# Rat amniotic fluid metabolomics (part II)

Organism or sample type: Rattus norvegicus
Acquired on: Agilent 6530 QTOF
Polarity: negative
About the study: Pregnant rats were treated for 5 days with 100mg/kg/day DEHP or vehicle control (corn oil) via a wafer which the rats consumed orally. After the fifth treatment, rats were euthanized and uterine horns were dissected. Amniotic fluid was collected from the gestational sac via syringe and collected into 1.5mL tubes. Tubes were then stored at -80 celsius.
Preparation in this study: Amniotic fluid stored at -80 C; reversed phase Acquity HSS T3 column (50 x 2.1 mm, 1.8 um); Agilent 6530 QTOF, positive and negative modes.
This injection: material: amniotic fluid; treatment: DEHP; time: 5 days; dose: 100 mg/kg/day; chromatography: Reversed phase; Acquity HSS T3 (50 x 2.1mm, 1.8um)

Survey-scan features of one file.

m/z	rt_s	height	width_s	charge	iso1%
446.904	1290	9.7e2	64	-	-
309.157	1291	1.1e3	12	-	-
175.959	1291	1.3e3	19	-	-
372.901	1292	1.8e3	213	-	-
265.856	1293	9.7e2	12	-	-
576.861	1293	9.3e2	40	-	-
378.918	1293	2.1e3	74	-	-
580.286	1294	4.0e3	4	1	33
642.256	1294	1.5e3	4	1	40
648.274	1294	1.3e3	4	-	-
584.231	1294	1.2e3	3	1	36
215.872	1294	1.1e3	7	-	-
135.899	1294	1.1e3	50	-	-
219.846	1294	1.1e3	16	-	-
279.866	1295	1.8e3	48	-	-
415.249	1295	1.1e3	3	-	-
257.821	1295	1.1e3	26	-	-
570.260	1295	1.2e3	4	-	-
155.001	1295	1.1e3	71	-	-
221.844	1295	9.3e2	14	-	-
132.939	1296	2.2e3	21	-	-
536.299	1296	1.7e3	4	1	40
586.313	1296	1.3e3	3	-	-
438.265	1297	3.5e3	4	-	-
562.314	1297	1.7e3	4	1	28
284.876	1297	9.6e2	44	-	-
311.222	1298	1.2e3	6	-	-
277.146	1299	1.9e3	3	-	-
269.211	1299	1.6e3	5	-	-
510.323	1299	1.1e3	4	1	40
221.945	1300	1.4e3	4	-	-
368.888	1300	1.1e3	21	-	-
527.193	1300	1.6e3	4	1	42
606.300	1300	1.1e3	4	-	-
659.145	1301	1.4e3	3	-	-
392.288	1301	1.1e3	14	-	-
175.958	1301	1.1e3	33	-	-
309.155	1301	1.0e3	7	-	-
450.263	1302	1.2e3	4	-	-
246.887	1302	1.2e3	18	-	-
194.921	1302	9.9e2	21	-	-
378.272	1302	2.4e3	16	-	-
316.947	1303	1.1e3	60	-	-
508.875	1304	1.2e3	92	-	-
265.154	1304	3.9e3	14	-	-
383.226	1304	3.4e3	2	1	29
465.104	1306	9.7e2	3	-	-
299.096	1306	3.7e3	3	-	-
329.127	1306	3.4e3	3	-	-
397.116	1306	2.2e3	3	-	-
328.099	1306	2.0e3	3	-	-
318.070	1306	1.8e3	3	-	-
267.158	1306	1.7e3	5	-	-
295.227	1306	1.5e3	14	-	-
630.303	1307	1.1e3	4	-	-
498.263	1308	2.2e3	4	1	34
383.257	1308	2.3e3	3	1	28
284.223	1308	1.8e3	3	-	-
526.313	1308	1.6e3	4	1	35
294.884	1308	9.7e2	5	-	-
366.210	1309	2.1e3	4	-	-
417.230	1309	1.5e3	3	-	-
311.177	1309	1.2e3	3	-	-
440.891	1309	1.2e3	3	-	-
474.260	1309	1.1e3	3	-	-
424.285	1309	4.0e3	4	1	34
243.196	1309	2.4e3	4	-	-
235.170	1309	2.2e3	4	-	-
365.141	1310	2.6e3	23	-	-
102.951	1310	2.9e3	4	-	-
596.275	1310	1.9e3	8	1	42
269.839	1310	1.4e3	27	-	-
624.263	1310	1.4e3	3	1	37
668.272	1311	2.3e3	8	-	-
610.247	1311	1.8e3	8	1	38
269.212	1311	1.6e3	5	-	-
674.289	1311	1.6e3	8	-	-
264.159	1311	1.3e3	4	-	-
219.847	1311	1.1e3	6	-	-
299.152	1311	2.6e3	17	-	-
297.234	1312	4.6e3	4	-	-
271.227	1312	4.6e3	4	1	25
184.912	1312	1.1e3	25	-	-
285.243	1312	2.6e3	7	-	-
293.211	1313	2.6e3	3	1	28
280.621	1313	1.1e3	3	-	-
378.265	1313	4.8e3	3	-	-
621.322	1314	3.5e3	3	1	40
429.298	1314	2.1e3	2	1	29
260.909	1314	1.1e3	12	-	-
205.840	1315	2.9e3	18	-	-
440.889	1315	1.4e3	13	-	-
190.929	1315	1.3e3	6	-	-
281.864	1315	1.1e3	38	-	-
736.261	1315	1.0e3	8	-	-
495.279	1315	1.0e3	25	1	46
279.867	1315	1.7e3	26	-	-
249.150	1316	1.9e3	4	-	-
369.244	1316	1.3e3	5	-	-
309.159	1316	1.6e3	15	-	-
280.624	1316	1.0e3	4	-	-
209.834	1316	9.3e2	17	-	-
132.940	1317	2.8e3	29	-	-
233.862	1317	2.1e3	64	-	-
198.931	1317	1.4e3	45	-	-
694.291	1317	1.3e3	4	-	-
478.320	1317	1.2e3	3	-	-
414.889	1317	1.0e3	13	-	-
125.873	1317	1.0e3	16	-	-
463.326	1317	9.3e2	4	-	-
632.319	1317	3.7e3	3	1	27
477.323	1317	3.0e3	3	-	-
207.836	1317	2.8e3	46	-	-
431.316	1317	2.0e3	3	1	46
217.865	1317	1.2e3	19	-	-
622.295	1317	1.1e3	3	-	-
257.818	1317	1.1e3	9	-	-
700.306	1317	1.0e3	3	-	-
650.276	1317	9.9e2	3	-	-
126.882	1317	9.3e2	13	-	-
201.889	1318	2.4e3	46	-	-
219.846	1318	1.1e3	8	-	-
383.233	1318	2.6e3	3	-	-
724.301	1318	2.2e3	3	1	36
203.886	1318	1.6e3	20	-	-
786.274	1318	1.6e3	4	1	56
235.858	1318	1.4e3	40	-	-
215.871	1318	1.3e3	24	-	-
476.278	1319	4.3e3	3	-	-
718.288	1319	3.1e3	3	1	37
162.839	1319	2.9e3	23	1	13
660.260	1319	2.5e3	5	1	52
674.275	1319	2.2e3	3	1	46
516.288	1319	1.8e3	4	-	-
583.326	1319	1.0e3	3	-	-
708.259	1319	9.9e2	3	1	40
416.341	1319	9.8e2	3	-	-
854.263	1319	9.3e2	3	1	44
680.320	1319	9.3e2	4	-	-
160.842	1319	2.8e3	33	-	-
646.286	1319	2.7e3	3	1	41
602.300	1319	1.6e3	3	1	40
271.834	1319	1.4e3	14	-	-
380.261	1319	1.3e3	7	-	-
680.314	1319	1.0e3	4	-	-
600.209	1320	1.4e3	4	1	36
281.862	1320	1.1e3	6	-	-
630.235	1320	1.1e3	3	1	44
568.264	1320	3.1e3	3	1	35
592.265	1320	2.6e3	3	1	41
153.868	1320	1.4e3	31	-	-
498.316	1320	9.7e2	3	-	-
359.185	1320	9.3e2	4	-	-
654.234	1321	1.5e3	3	-	-
558.236	1321	1.4e3	2	-	-
624.205	1321	1.3e3	3	-	-
582.238	1321	1.0e3	3	-	-
132.941	1321	3.1e3	3	-	-
184.911	1322	9.8e2	6	-	-
102.951	1322	3.1e3	5	-	-
365.231	1322	1.4e3	6	1	27
121.905	1323	1.7e3	40	-	-
313.236	1323	1.4e3	5	-	-
260.906	1323	1.2e3	4	-	-
269.212	1323	3.1e3	4	1	18
190.928	1323	1.2e3	25	-	-
269.842	1324	1.5e3	9	-	-
243.891	1324	1.1e3	22	-	-
164.836	1324	1.1e3	37	-	-
636.259	1325	3.3e3	5	1	41
694.288	1325	3.1e3	4	1	46
650.275	1325	3.1e3	3	1	42
622.292	1325	2.1e3	3	-	-
700.301	1325	2.1e3	3	1	41
714.273	1325	1.9e3	5	1	40
762.274	1325	1.6e3	3	1	41
211.917	1325	1.5e3	8	-	-
504.309	1325	1.5e3	4	-	-
684.260	1325	1.4e3	4	1	36
712.258	1325	1.1e3	4	-	-
180.900	1325	9.9e2	17	-	-
646.289	1325	4.8e3	4	1	31
528.310	1325	3.3e3	4	1	32
786.275	1325	3.2e3	4	1	46
854.262	1325	1.7e3	4	1	37
736.261	1325	1.6e3	4	1	39
742.275	1325	1.5e3	6	1	38
708.259	1325	1.5e3	5	1	54
776.240	1325	1.3e3	6	-	-
818.590	1325	1.3e3	4	1	62
231.928	1325	9.4e2	4	-	-
602.301	1326	4.8e3	4	1	32
842.590	1326	4.0e3	4	1	62
387.217	1326	3.9e3	3	-	-
724.305	1326	3.8e3	4	1	43
680.317	1326	2.2e3	4	1	40
382.183	1326	1.6e3	4	-	-
179.056	1326	1.3e3	14	-	-
792.289	1326	1.3e3	4	-	-
688.255	1326	9.7e2	5	1	44
600.207	1327	3.4e3	4	1	36
624.210	1327	2.6e3	3	1	53
115.956	1327	1.9e3	6	-	-
728.245	1327	1.2e3	6	1	65
295.226	1327	1.2e3	4	-	-
335.234	1327	4.7e3	6	1	17
273.185	1327	2.2e3	3	-	-
654.237	1327	2.1e3	4	-	-
382.261	1327	1.5e3	5	-	-
333.219	1327	1.5e3	9	-	-
509.336	1327	1.4e3	4	-	-
370.242	1327	1.3e3	6	-	-
417.260	1327	9.8e2	3	-	-
995.610	1328	3.3e3	3	1	58
630.238	1328	1.5e3	5	1	55
126.880	1328	9.9e2	8	-	-
670.286	1328	2.8e3	3	-	-
443.245	1328	2.7e3	4	1	37
676.303	1328	2.2e3	3	1	26
502.146	1328	1.8e3	7	-	-
794.590	1328	1.7e3	3	1	66
738.265	1328	1.6e3	6	1	33
149.918	1328	1.1e3	14	-	-
598.288	1329	1.9e3	4	-	-
492.110	1329	1.4e3	5	-	-
279.867	1329	1.2e3	18	-	-
128.879	1329	1.1e3	11	-	-
413.255	1329	1.0e3	4	-	-
552.328	1329	2.5e3	3	1	29
516.157	1329	1.2e3	4	-	-
213.185	1330	1.7e3	3	-	-
488.158	1330	9.3e2	6	-	-
233.861	1330	2.1e3	9	-	-
429.218	1330	1.4e3	10	-	-
257.214	1330	1.0e3	3	-	-
164.926	1331	4.2e3	9	-	-
207.836	1331	2.4e3	8	-	-
232.915	1331	1.8e3	6	-	-
300.902	1331	1.1e3	6	-	-
102.949	1331	2.9e3	5	-	-
304.914	1331	2.4e3	8	-	-
956.974	1331	1.1e3	49	-	-
132.868	1332	2.5e3	312	-	-
117.929	1332	3.2e3	95	-	-
310.930	1332	2.6e3	8	-	-
372.901	1332	1.5e3	7	-	-
269.839	1332	1.2e3	8	-	-
238.931	1332	1.1e3	3	-	-
205.840	1333	2.5e3	8	-	-
440.888	1333	1.6e3	7	-	-
198.931	1333	1.5e3	9	-	-
104.954	1333	1.2e3	6	-	-
284.876	1333	1.0e3	5	-	-
508.875	1333	1.2e3	7	-	-
309.173	1334	1.9e3	20	-	-
614.346	1334	5.0e3	4	1	41
744.291	1335	2.0e3	6	1	43
361.204	1335	1.3e3	6	-	-
504.147	1335	1.3e3	8	-	-
243.890	1335	1.2e3	7	-	-
734.263	1335	1.0e3	3	1	37
126.882	1335	9.6e2	16	-	-
738.274	1335	4.9e3	4	1	40
806.262	1335	2.7e3	4	-	-
159.946	1335	2.7e3	7	-	-
660.259	1335	2.5e3	5	-	-
666.276	1335	2.3e3	5	1	35
688.261	1335	2.2e3	4	1	32
728.245	1335	1.8e3	5	1	44
662.258	1335	1.2e3	4	-	-
694.264	1335	1.2e3	4	1	45
680.242	1335	1.1e3	7	-	-
874.244	1335	1.1e3	4	-	-
710.242	1335	9.6e2	4	1	45
480.308	1336	4.8e3	4	1	35
115.956	1336	2.6e3	6	-	-
165.895	1336	2.2e3	40	-	-
179.056	1336	1.8e3	6	-	-
339.217	1336	1.3e3	4	-	-
537.081	1336	1.2e3	3	-	-
640.254	1336	1.2e3	3	-	-
794.558	1336	1.2e3	3	-	-
796.235	1336	1.2e3	5	-	-
766.553	1336	1.1e3	2	-	-
681.253	1336	1.1e3	5	-	-
812.277	1336	1.1e3	4	-	-
467.167	1336	1.0e3	5	-	-
520.265	1336	2.7e3	4	1	26
413.242	1336	1.5e3	7	-	-
806.496	1336	1.4e3	4	1	51
552.201	1336	1.4e3	4	-	-
227.201	1336	1.2e3	5	-	-
225.062	1336	1.0e3	13	-	-
500.180	1336	9.8e2	18	-	-
556.318	1337	3.4e3	4	-	-
973.621	1337	1.6e3	3	-	-
413.247	1337	1.5e3	6	-	-
215.033	1337	1.2e3	8	-	-
295.227	1337	1.1e3	5	-	-
85.947	1337	1.1e3	6	-	-
807.261	1337	1.1e3	5	-	-
582.235	1337	1.0e3	3	-	-
650.225	1337	9.6e2	3	-	-
450.267	1337	1.7e3	5	-	-
170.872	1337	1.6e3	7	-	-
492.110	1338	1.8e3	4	-	-
172.869	1338	1.2e3	19	-	-
582.312	1338	9.9e2	3	-	-
502.292	1338	4.0e3	4	1	36
313.271	1338	2.4e3	7	1	24
502.149	1338	2.3e3	9	1	35
149.919	1338	1.4e3	10	-	-
265.156	1338	1.2e3	6	-	-
235.857	1338	1.0e3	9	-	-
119.908	1339	4.8e3	49	-	-
345.243	1339	2.1e3	3	-	-
251.201	1339	1.9e3	3	-	-
488.244	1339	1.7e3	4	-	-
166.924	1339	1.3e3	9	-	-
164.836	1339	1.1e3	11	-	-
281.864	1339	9.7e2	15	-	-
300.900	1339	9.5e2	13	-	-
207.836	1339	2.2e3	9	-	-
440.887	1339	1.4e3	9	-	-
192.928	1340	2.1e3	65	-	-
604.317	1340	1.4e3	3	-	-
260.909	1340	1.1e3	21	-	-
445.214	1340	9.9e2	7	-	-
378.918	1341	2.0e3	10	-	-
372.900	1341	1.4e3	10	-	-
594.284	1341	1.4e3	3	-	-
221.844	1341	9.6e2	4	-	-
205.840	1341	2.5e3	9	-	-
201.888	1341	2.2e3	10	-	-
518.152	1341	2.0e3	10	1	34
155.865	1341	9.5e2	33	-	-
102.942	1342	2.9e3	2	-	-
616.359	1342	2.0e3	3	-	-
492.116	1342	1.9e3	11	-	-
269.838	1342	1.4e3	6	-	-
566.139	1342	1.0e3	10	-	-
580.317	1342	2.7e3	3	-	-
658.330	1342	1.8e3	7	-	-
488.160	1342	1.5e3	12	1	38
508.124	1342	1.2e3	10	-	-
582.321	1342	1.2e3	4	-	-
720.291	1342	1.1e3	3	-	-
624.305	1343	4.7e3	4	1	29
702.320	1343	4.0e3	4	1	38
638.277	1343	4.0e3	3	1	48
504.146	1343	2.4e3	11	-	-
498.187	1343	2.1e3	5	1	34
506.324	1343	2.1e3	4	-	-
832.278	1343	1.9e3	3	-	-
512.198	1343	1.8e3	11	1	30
279.165	1343	1.4e3	39	-	-
832.515	1343	1.3e3	4	1	61
503.299	1343	1.2e3	4	-	-
754.263	1343	1.1e3	4	-	-
696.304	1343	5.1e3	4	1	47
652.293	1343	4.3e3	4	1	45
421.202	1343	3.3e3	3	-	-
764.291	1343	3.0e3	4	1	39
770.306	1343	1.6e3	3	1	29
483.238	1343	1.6e3	4	-	-
692.290	1343	1.6e3	4	1	34
714.275	1343	1.4e3	3	-	-
686.281	1343	1.1e3	5	1	50
546.282	1344	4.0e3	3	1	25
494.106	1344	2.0e3	9	1	31
536.254	1344	1.0e3	3	-	-
516.154	1344	2.5e3	9	1	35
301.220	1344	2.4e3	4	-	-
506.130	1344	1.7e3	10	-	-
445.207	1345	1.4e3	9	-	-
469.174	1345	1.3e3	2	-	-
792.578	1345	9.5e2	2	-	-
640.361	1346	3.1e3	3	1	41
251.202	1346	2.0e3	3	-	-
307.204	1346	1.8e3	4	-	-
339.215	1346	5.1e3	3	1	20
363.175	1346	3.9e3	3	-	-
329.186	1346	2.1e3	3	-	-
561.122	1346	1.9e3	5	-	-
353.144	1346	1.7e3	5	-	-
323.188	1346	1.4e3	5	-	-
309.187	1346	1.4e3	4	-	-
354.148	1346	1.4e3	3	-	-
114.934	1346	1.3e3	87	-	-
407.202	1346	1.2e3	4	-	-
552.310	1346	1.1e3	3	-	-
427.255	1346	1.1e3	4	-	-
623.095	1346	9.9e2	6	-	-
277.182	1346	9.8e2	15	-	-
353.206	1346	9.3e2	9	-	-
285.161	1347	4.5e3	3	1	16
365.105	1347	4.5e3	4	1	21
477.393	1347	4.1e3	3	-	-
538.333	1347	3.7e3	2	-	-
493.134	1347	3.4e3	4	-	-
